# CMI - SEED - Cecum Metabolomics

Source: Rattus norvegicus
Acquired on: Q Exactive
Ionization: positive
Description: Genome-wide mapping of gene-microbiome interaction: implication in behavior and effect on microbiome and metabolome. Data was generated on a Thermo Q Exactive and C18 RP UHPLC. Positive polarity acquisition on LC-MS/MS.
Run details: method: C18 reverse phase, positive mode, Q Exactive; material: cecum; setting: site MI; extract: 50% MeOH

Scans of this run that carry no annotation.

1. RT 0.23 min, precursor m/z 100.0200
56.9653 41
58.9538 149
58.9982 999
59.9409 73
59.9990 72
77.0086 822
78.0093 57
82.0139 985
83.0144 53
95.0189 148

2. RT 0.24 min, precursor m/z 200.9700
84.0809 43
84.9599 246
102.9705 41
129.1020 40
134.9988 233
143.0315 112
153.0095 112
162.9939 242
172.9780 112
190.9888 999
191.9898 125
200.9728 220

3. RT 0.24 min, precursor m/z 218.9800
84.0809 59
84.9598 56
90.9767 10
98.9753 22
102.9702 13
116.9856 20
129.0033 23
129.1022 15
130.0859 21
134.9985 30
147.0134 30
153.0091 10
159.0140 11
162.9939 27
172.9786 20
177.0241 9
177.0613 10
182.9627 9
190.9887 171
191.9903 19
200.9730 133
201.9744 20
218.9838 999

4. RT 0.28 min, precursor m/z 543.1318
52.1655 48
58.5259 48
59.6741 43
68.6468 44
485.3031 233
513.7947 56
543.1326 999

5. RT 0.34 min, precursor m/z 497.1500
110.0714 58
126.0552 63
138.0552 217
198.8251 57
204.0873 65
214.7825 61
214.9631 121
233.1315 61
242.9852 63
305.0848 73
357.3965 75
371.7404 63
497.1476 999

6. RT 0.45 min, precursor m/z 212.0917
70.0654 646
72.0810 60
82.0653 44
84.0809 259
86.0607 35
86.0967 95
87.0441 237
88.0754 46
89.0605 39
89.9293 46
90.9863 35
97.0284 45
99.0166 46
101.0596 95
110.0601 40
110.0710 72
114.1173 38
123.0920 74
126.0550 329
152.0709 73
166.0845 48
166.0974 181
167.0814 44
170.0805 61
188.9236 78
189.0072 150
193.9297 83
194.0808 389
195.1129 89
207.0150 47
212.0900 999

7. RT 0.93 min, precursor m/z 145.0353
84.9599 115
97.0075 83
118.0653 68
121.9660 100
122.0193 999

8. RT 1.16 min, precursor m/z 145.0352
56.9653 56
84.9599 139
97.0076 103
121.9660 136
122.0192 999

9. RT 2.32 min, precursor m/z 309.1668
70.0652 39
85.9267 47
147.0588 104
195.8594 41
286.8059 43
309.1654 999

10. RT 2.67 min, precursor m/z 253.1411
132.9935 29
253.1405 999

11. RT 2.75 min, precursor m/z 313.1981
106.0694 24
126.0547 136
146.0599 42
184.0601 40
188.0700 34
313.1974 999

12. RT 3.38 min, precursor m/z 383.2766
201.9988 56
339.3511 59
383.2770 999

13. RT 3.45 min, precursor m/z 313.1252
107.0490 324
213.0731 120
221.0961 92
225.0909 37
231.0806 82
249.0906 225
253.0852 137
259.0750 35
267.1014 185
277.0854 353
295.0959 711
296.0988 35
313.1273 999

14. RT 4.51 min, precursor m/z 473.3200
187.0307 75
187.8379 76
301.9843 75
303.2104 80
431.2777 999
432.2808 879
453.0116 91
466.0858 75
473.3242 315

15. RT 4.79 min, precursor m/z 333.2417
67.0548 84
81.0700 267
85.0649 260
93.0698 139
95.0855 709
97.1007 70
105.0697 125
107.0855 403
109.1010 296
119.0855 291
121.1011 282
123.1163 98
125.0723 60
128.0039 60
133.1009 367
135.1163 312
147.1167 421
149.1324 103
153.0912 81
159.1168 274
161.1326 269
162.8653 69
165.1273 84
173.1316 107
185.1313 100
187.1479 101
197.1319 76
229.1941 81
234.9763 71
255.2105 440
269.2257 120
273.2198 511
297.2207 752
315.2310 999
316.2356 75
333.2398 501

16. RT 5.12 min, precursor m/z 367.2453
53.9396 42
105.9397 57
182.8625 64
367.2438 999

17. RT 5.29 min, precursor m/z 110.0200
67.0546 79
72.9376 43
77.9991 53
87.0041 999
96.0093 119

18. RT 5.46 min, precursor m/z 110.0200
67.0545 82
72.9373 42
77.9989 125
87.0041 999
96.0092 127

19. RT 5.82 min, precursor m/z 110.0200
67.0545 81
72.9373 52
77.9988 85
87.0040 999
96.0093 128

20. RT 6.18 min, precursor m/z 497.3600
51.0135 52
53.0502 58
87.9159 54
88.0392 126
121.0516 62
155.0100 91
184.0725 565
236.8950 73
277.8089 78
277.8365 63
313.2723 330
315.7304 72
497.3605 999

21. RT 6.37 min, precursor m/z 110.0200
67.0546 52
72.9373 58
77.9989 80
87.0040 999
96.0094 93

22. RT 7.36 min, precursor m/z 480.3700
54.9840 34
154.1844 40
178.8415 48
210.1298 43
292.2239 234
300.2331 41
303.8387 51
309.3802 44
309.9662 48
330.0915 42
480.3670 999

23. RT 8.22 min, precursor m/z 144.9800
62.9294 203
103.9555 133
121.9661 999

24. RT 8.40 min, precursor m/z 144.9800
62.9294 202
103.9556 125
121.9661 999

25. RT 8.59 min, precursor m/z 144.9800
62.9294 195
103.9555 128
121.9661 999
144.9821 40

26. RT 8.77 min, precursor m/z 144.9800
62.9294 199
103.9555 127
121.9661 999

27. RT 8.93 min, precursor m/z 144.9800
62.9294 200
103.9555 118
121.9661 999

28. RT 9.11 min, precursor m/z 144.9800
62.9294 209
103.9556 135
121.9661 999

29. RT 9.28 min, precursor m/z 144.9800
62.9294 190
103.9555 131
121.9661 999

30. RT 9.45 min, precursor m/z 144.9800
62.9294 209
103.9554 111
121.9660 999

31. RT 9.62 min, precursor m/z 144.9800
62.9294 186
103.9554 147
121.9660 999

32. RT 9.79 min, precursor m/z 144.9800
62.9294 208
103.9556 120
121.9661 999
144.9823 41

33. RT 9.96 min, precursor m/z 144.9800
62.9294 172
103.9556 120
121.9661 999
144.9821 50

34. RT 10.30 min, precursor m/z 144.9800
62.9294 263
103.9554 148
121.9661 999
144.9819 41

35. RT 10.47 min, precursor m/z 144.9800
62.9294 184
103.9555 133
121.9660 999

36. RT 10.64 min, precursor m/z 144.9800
62.9294 182
103.9555 113
121.9661 999

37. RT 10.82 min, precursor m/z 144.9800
62.9294 192
103.9555 117
121.9661 999

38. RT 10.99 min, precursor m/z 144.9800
62.9294 170
103.9554 116
121.9660 999
144.9824 40

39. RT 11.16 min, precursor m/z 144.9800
62.9294 187
103.9555 122
121.9661 999

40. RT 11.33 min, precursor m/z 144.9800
62.9294 185
103.9556 135
121.9661 999

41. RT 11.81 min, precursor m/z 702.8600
90.9766 581
158.9641 584
226.9514 999
294.9380 55
362.9265 85

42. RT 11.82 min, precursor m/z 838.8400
90.9765 483
158.9641 607
226.9515 999
362.9252 148
430.9154 111

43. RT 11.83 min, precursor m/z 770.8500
73.9425 59
90.9765 497
158.9641 728
226.9513 999
325.7639 70
344.9603 72
362.9261 242
567.2119 85
